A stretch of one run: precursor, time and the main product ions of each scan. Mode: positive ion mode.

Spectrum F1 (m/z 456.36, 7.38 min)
strong (>30%): 81.0709 95.0866 107.0866 109.1022 119.0865 121.1021 133.1021 135.1178 175.1493 177.1651 187.1493 189.1651 203.1808 205.1600 275.1293 317.1408 329.1766
medium (5-30%): 69.0709 93.0708 123.1178 147.1178 149.1335 161.1337 163.1492 201.1650 204.1841 215.1808 409.3496

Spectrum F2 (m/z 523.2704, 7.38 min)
strong (>30%): 357.1331
medium (5-30%): 89.0607 339.1220 358.1362 411.1802 455.2065
weak (<5%): 297.1116

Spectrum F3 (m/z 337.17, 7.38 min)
strong (>30%): 189.0056 234.0843 276.1311
medium (5-30%): 131.0002 143.0000 153.0209 157.0159 165.0207 167.0363 169.0159 170.9949 171.0317 174.9901 181.0522 183.0315 185.0107 199.0263 201.0052 203.0215 225.0419 233.0811 235.0847 275.1278 277.1338 318.1420
weak (<5%): 211.0266 220.0686 239.0587

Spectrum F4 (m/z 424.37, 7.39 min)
strong (>30%): 81.0711 95.0868 107.0869 109.1025 121.1025 123.1181 133.1025 135.1181 147.1182 149.1339 161.1340 163.1496 189.1655 203.1813
medium (5-30%): 69.0712 93.0712 105.0712 119.0869 137.1337 145.1025 159.1183 175.1499 177.1654 187.1498 191.1812 201.1656 215.1815 217.1971

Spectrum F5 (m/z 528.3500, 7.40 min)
strong (>30%): 275.1296 317.1406
medium (5-30%): 69.0710 233.0823 276.1330 318.1440 335.1508
weak (<5%): 234.0857

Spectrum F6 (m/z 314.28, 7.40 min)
strong (>30%): 57.0710 71.0867 85.1023 95.0866
medium (5-30%): 55.0554 57.0346 58.0744 67.0554 69.0710 72.0900 81.0710 83.0866 89.0608 97.1023 109.1022 123.1179
weak (<5%): 82.0742 86.1056 90.0561 96.0900 103.0765 110.1053 314.2795

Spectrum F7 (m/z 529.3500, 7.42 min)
strong (>30%): 275.1282 276.1315 317.1388 318.1423
medium (5-30%): 69.0706 233.0811 234.0849 277.1339 319.1449 335.1490 336.1534
weak (<5%): 70.0740 81.0704 95.0860 235.0863

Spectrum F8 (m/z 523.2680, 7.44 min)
strong (>30%): 357.1316
medium (5-30%): 89.0604 297.1099 339.1212 358.1347 411.1781
weak (<5%): 69.0706 133.0866 455.2035

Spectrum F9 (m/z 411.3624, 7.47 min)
strong (>30%): 69.0705 81.0704 95.0859 107.0858 109.1014 121.1013 133.1013 135.1168 149.1325 175.1481 189.1639
medium (5-30%): 63.9408 83.0861 93.0704 105.0703 119.0857 123.1169 147.1168 159.1166 161.1325 163.1481 173.1325 177.1635 187.1484 191.1793 201.1635 203.1796 215.1799

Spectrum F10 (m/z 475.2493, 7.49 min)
strong (>30%): 309.1127 351.1234
medium (5-30%): 247.0604 310.1165 352.1265
weak (<5%): 64.0201 105.0341 253.0499 323.1284

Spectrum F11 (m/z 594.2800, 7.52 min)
strong (>30%): 533.2551 534.2581 594.2794
medium (5-30%): 460.2251 461.2315 462.2364 505.2198 535.2615
weak (<5%): 433.2430 447.2163 448.2189 459.2160 473.2344 476.2558 487.2507 488.2530 492.2555 493.2585 506.2245 519.2342 564.2349 565.2776 566.2864

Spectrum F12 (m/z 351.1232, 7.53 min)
strong (>30%): 309.1124
medium (5-30%): 105.0340 253.0497 271.0602 310.1156
weak (<5%): 247.0604 254.0529 351.1229

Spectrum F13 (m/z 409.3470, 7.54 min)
strong (>30%): 69.0705 81.0704 83.0860 95.0860 107.0859 109.1015 121.1014 123.1170 133.1012 135.1169 147.1168 149.1325 161.1326 163.1481 175.1482 177.1638 187.1482 189.1638
medium (5-30%): 93.0703 105.0702 119.0858 137.1325 145.1014 159.1169 173.1326 201.1637 203.1793 229.1949

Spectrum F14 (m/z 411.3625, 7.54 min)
strong (>30%): 81.0704 95.0860 107.0859 109.1015 119.0857 121.1014 123.1170 133.1013 135.1169 147.1169 149.1326 161.1326 163.1482 175.1482 177.1638 187.1482 189.1638 203.1795
medium (5-30%): 57.0342 69.0705 83.0861 93.0703 105.0703 137.1325 191.1794 201.1638 217.1951 411.3635

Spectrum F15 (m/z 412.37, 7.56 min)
strong (>30%): 81.0704 95.0860 107.0858 109.1015 119.0858 121.1014 147.1169 149.1325 161.1325 163.1481 175.1481 177.1638 189.1639
medium (5-30%): 67.0548 69.0705 83.0861 93.0703 97.1016 105.0702 123.1170 133.1013 135.1169 137.1325 159.1170 187.1482 190.1672 203.1796 217.1950

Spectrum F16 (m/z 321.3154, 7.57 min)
strong (>30%): 55.0550 57.0706 67.0549 69.0705 81.0704 83.0860 95.0859 97.1016 109.1015 121.1014
medium (5-30%): 63.8943 71.0497 71.0861 79.0545 85.0653 85.1016 93.0704 97.0652 107.0858 111.0809 111.1170 123.1168 135.1169 137.1324 149.1325 163.1478 303.3040 321.3152

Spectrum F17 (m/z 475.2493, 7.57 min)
strong (>30%): 309.1127 351.1233
medium (5-30%): 64.0566 247.0609 289.1439 290.1476 310.1159 332.1575 352.1264
weak (<5%): 69.0706 105.0340 253.0498 273.0754 291.1501 323.1281 331.1557 333.1133

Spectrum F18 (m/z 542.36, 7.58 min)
strong (>30%): 289.1434 331.1539
medium (5-30%): 69.0705 233.0806 283.2628 290.1467 332.1572
weak (<5%): 57.0704 89.0602 95.0858 234.0846 284.2686 349.1652

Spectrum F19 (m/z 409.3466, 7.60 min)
strong (>30%): 69.0705 81.0703 83.0860 95.0859 109.1014 409.3459
medium (5-30%): 55.0550 57.0706 71.0861 93.0701 97.1015 107.0495 107.0857 119.0856 121.1013 123.1170 133.1012 135.1169 145.1013 147.1168 149.1326 159.1169 161.1325 163.1477 175.1479 177.1639 189.1631 203.1795

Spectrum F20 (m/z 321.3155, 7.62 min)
strong (>30%): 55.0550 57.0707 67.0549 69.0706 81.0705 83.0861 95.0860 97.1017 109.1016 121.1014
medium (5-30%): 71.0498 71.0862 79.0547 85.0654 85.1017 93.0703 97.0653 107.0860 111.0807 111.1172 123.1171 135.1169 137.1325 149.1326 163.1484 177.1642 303.3043 321.3152

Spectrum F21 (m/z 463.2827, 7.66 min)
strong (>30%): 355.2247 463.2811
medium (5-30%): 64.0950 356.2283
weak (<5%): 57.0705 69.0705 81.0705 89.0601 95.0859 109.1017 131.0472

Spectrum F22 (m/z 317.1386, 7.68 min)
strong (>30%): 233.0809 275.1278
medium (5-30%): 219.0653 237.0760 276.1314
weak (<5%): 177.0180 195.0288 234.0844 317.1413

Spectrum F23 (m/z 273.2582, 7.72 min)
strong (>30%): 69.0706 81.0705 93.0704 95.0860 107.0860 109.1016 121.1016 123.1172 135.1170 149.1327 161.1328 163.1483 273.2581
medium (5-30%): 55.0549 57.0707 67.0550 83.0861 97.1019 105.0701 119.0859 133.1015 137.1327 147.1171 175.1484 177.1640 189.1642 203.1798 217.1953

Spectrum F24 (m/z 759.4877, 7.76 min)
strong (>30%): 597.4344 759.4865
medium (5-30%): 184.0736 185.0423 203.0529 231.0478 347.0950 421.1307 579.4232 598.4370
weak (<5%): 86.0973 241.0700 259.0788 435.3827 537.4156 580.4350

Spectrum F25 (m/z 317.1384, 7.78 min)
strong (>30%): 233.0807 275.1276
medium (5-30%): 219.0651 234.0840 276.1313
weak (<5%): 64.0971 177.0178 195.0289 237.0759 317.1396

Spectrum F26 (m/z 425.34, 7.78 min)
strong (>30%): 81.0704 95.0859 107.0858 109.1014 119.0857 121.1013 123.1170 133.1012 135.1169 137.1324 147.1167 149.1325 161.1324 163.1479 175.1480 203.1793 229.1952
medium (5-30%): 69.0705 159.1168 173.1322 177.1636 187.1481 189.1641 191.1790 201.1637 215.1794 217.1949 407.3681

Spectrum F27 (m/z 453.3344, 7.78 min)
strong (>30%): 327.0781
medium (5-30%): 95.0859 187.0365 328.0814 353.2450 369.1250 421.3074 453.3349
weak (<5%): 80.0237 81.0705 89.0602 107.0859 109.1016 121.1014 133.1013 135.1171 233.1512 301.2137 370.1278 411.1748

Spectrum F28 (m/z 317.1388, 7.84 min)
strong (>30%): 233.0812 275.1281
medium (5-30%): 219.0655 237.0760 276.1315
weak (<5%): 177.0183 195.0292 234.0847 317.1396

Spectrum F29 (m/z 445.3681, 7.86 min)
strong (>30%): 57.0706 69.0705 71.0862 81.0704 83.0861 85.1017 93.0703 95.0860 97.1016 107.0858 109.1015 111.1172 121.1015 123.1171 133.1012 135.1171 145.1015 147.1167 149.1323 159.1167 163.1483
medium (5-30%): 55.0550 67.0549 105.0703 119.0858 131.0855 161.1324 173.1323

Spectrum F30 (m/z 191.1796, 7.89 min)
strong (>30%): 95.0860 107.0859 121.1014 135.1169 191.1795
medium (5-30%): 55.0550 63.9350 69.0705 81.0705 83.0861 93.0704 97.1016 109.1015 123.1171 149.1327
weak (<5%): 57.0707 67.0549 79.0548 96.0892 109.0765 110.0717 110.1050 111.1174 122.1049 136.1205 149.0823 151.0979 163.1482

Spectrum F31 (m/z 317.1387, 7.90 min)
strong (>30%): 233.0809 275.1277
medium (5-30%): 219.0653 234.0843 276.1311
weak (<5%): 177.0181 195.0289 237.0754 317.1404

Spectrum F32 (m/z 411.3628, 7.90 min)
strong (>30%): 69.0705 81.0704 83.0861 95.0860 107.0859 109.1015 121.1015 123.1171 133.1013 135.1169 147.1170 149.1329 159.1170 161.1324
medium (5-30%): 57.0706 67.0550 71.0862 93.0704 97.1017 119.0858 137.1326 145.1013 157.1011 163.1483 173.1327 175.1487 191.1071 393.3559

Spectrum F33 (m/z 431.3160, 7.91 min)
strong (>30%): 107.0859 133.1013 161.0962 179.1067
medium (5-30%): 93.0703 109.1015 121.0651 135.1169 180.1100 311.2942 312.2976
weak (<5%): 57.0707 69.0705 81.0704 83.0861 91.0546 95.0860 97.1016 105.0704 119.0857 123.1172 134.1045 136.1203 137.0598 137.0961 151.1119 162.0994 165.0908

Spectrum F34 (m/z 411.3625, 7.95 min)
strong (>30%): 57.0706 69.0705 81.0704 83.0860 95.0860 107.0858 109.1015 121.1014 133.1013 135.1170 147.1169
medium (5-30%): 55.0550 67.0549 71.0861 93.0702 97.1016 105.0703 119.0858 123.1170 131.0855 137.1327 145.1012 149.1328 157.1014 159.1168 161.1326 163.1486 173.1326

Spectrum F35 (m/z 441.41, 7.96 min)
strong (>30%): 57.0707 64.0974 69.0705 81.0704 83.0860 95.0859 107.0859 109.1015 121.1014 123.1169 135.1169 147.1170 149.1327 161.1325 163.1480 275.1277 317.1386
medium (5-30%): 55.0549 67.0549 93.0704 97.1016 119.0857 133.1012 137.1326 175.1481 177.1636 189.1636 191.1796

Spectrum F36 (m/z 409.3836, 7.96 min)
strong (>30%): 57.0707 69.0706 71.0862 81.0705 95.0861 107.0860 109.1016 121.1015 123.1172 135.1172 149.1328 163.1484 189.1640
medium (5-30%): 83.0861 85.0654 85.1018 119.0858 133.1015 137.1327 145.1013 147.1169 159.1171 161.1327 175.1483 177.1640 187.1486 203.1798 217.1954

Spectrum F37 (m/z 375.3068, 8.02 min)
strong (>30%): 69.0710 249.1655 250.1729 375.3074
medium (5-30%): 55.0554 57.0710 81.0709 83.0866 95.0866 109.1024 157.1024 195.1183 197.1337 209.1339 211.1497 221.1341 223.1496 234.1418 235.1497 251.1809
weak (<5%): 159.1178 183.1181 207.1180 208.1257 222.1408 236.1562 263.1812 291.2122

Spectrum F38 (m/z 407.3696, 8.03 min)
strong (>30%): 81.0710 95.0867 107.0867 109.1023 119.0865 121.1023 123.1180 133.1023 135.1179 137.1335 147.1180 149.1336 161.1337 203.1810
medium (5-30%): 69.0710 93.0710 105.0709 159.1179 163.1494 173.1338 175.1494 189.1654 191.1810 201.1653 215.1806 217.1967 269.2284 407.3707

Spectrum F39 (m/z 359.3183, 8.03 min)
strong (>30%): 57.0710 71.0866 81.0710 85.1023 95.0866
medium (5-30%): 55.0553 57.0345 67.0553 69.0710 83.0866 97.1023 109.1021 123.1178
weak (<5%): 111.1179

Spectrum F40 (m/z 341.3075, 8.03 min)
strong (>30%): 57.0346 57.0710 71.0867 85.1023 95.0866
medium (5-30%): 55.0554 67.0553 69.0710 81.0710 83.0866 89.0609 97.1022 109.1023 123.1179 341.3076
weak (<5%): 58.0744 103.0766 111.1181

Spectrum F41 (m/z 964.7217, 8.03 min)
strong (>30%): 89.0609
medium (5-30%): 71.0867 73.0660 85.1023 87.0452 117.0922 133.0870
weak (<5%): 69.0711 73.0294 83.0867 90.0643 97.1023 177.1134

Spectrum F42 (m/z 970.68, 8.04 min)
strong (>30%): 969.6769 970.6801

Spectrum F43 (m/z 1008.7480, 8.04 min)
strong (>30%): 89.0607
medium (5-30%): 71.0866 73.0659 85.1022 87.0451 97.1023 117.0919 133.0868
weak (<5%): 73.0294 83.0865 90.0642 131.0714 177.1132

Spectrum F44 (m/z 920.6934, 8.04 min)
strong (>30%): 89.0607
medium (5-30%): 71.0866 73.0658 85.1022 87.0451 97.1022 117.0919 133.0867
weak (<5%): 69.0709 83.0865 90.0638 177.1131

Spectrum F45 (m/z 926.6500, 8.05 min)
strong (>30%): 925.6435 926.6470

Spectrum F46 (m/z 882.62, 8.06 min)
strong (>30%): 881.6176 882.6208

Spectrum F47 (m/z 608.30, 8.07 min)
strong (>30%): 547.2719 548.2751 608.2960
medium (5-30%): 460.2252 461.2328 462.2376 549.2775
weak (<5%): 57.0708 71.0864 95.0863 431.1868 433.2427 447.2149 459.2154 473.2355 474.2398 487.2502 488.2553 493.2590 505.2201 519.2294 520.2357 575.2645 576.2701 578.2538 579.2932 580.3051

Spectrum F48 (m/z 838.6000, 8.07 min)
strong (>30%): 837.5930 838.5963

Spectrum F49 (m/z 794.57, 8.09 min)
strong (>30%): 793.5633 794.5665

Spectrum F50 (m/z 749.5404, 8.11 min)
strong (>30%): 749.5402

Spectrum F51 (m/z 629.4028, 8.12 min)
strong (>30%): 629.4024
medium (5-30%): 89.0600
weak (<5%): 87.9396 120.8881 230.2901 267.8483 333.9270

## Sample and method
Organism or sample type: Euphorbiaceae
Mass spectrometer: Q-Exactive Plus
Study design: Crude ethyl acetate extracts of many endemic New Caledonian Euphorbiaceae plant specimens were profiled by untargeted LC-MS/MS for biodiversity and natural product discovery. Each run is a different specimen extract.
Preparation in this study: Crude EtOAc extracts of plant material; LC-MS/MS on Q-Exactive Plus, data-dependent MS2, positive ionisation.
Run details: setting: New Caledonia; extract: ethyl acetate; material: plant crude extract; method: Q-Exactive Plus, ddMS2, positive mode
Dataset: New Caledonian Euphorbiaceae part2
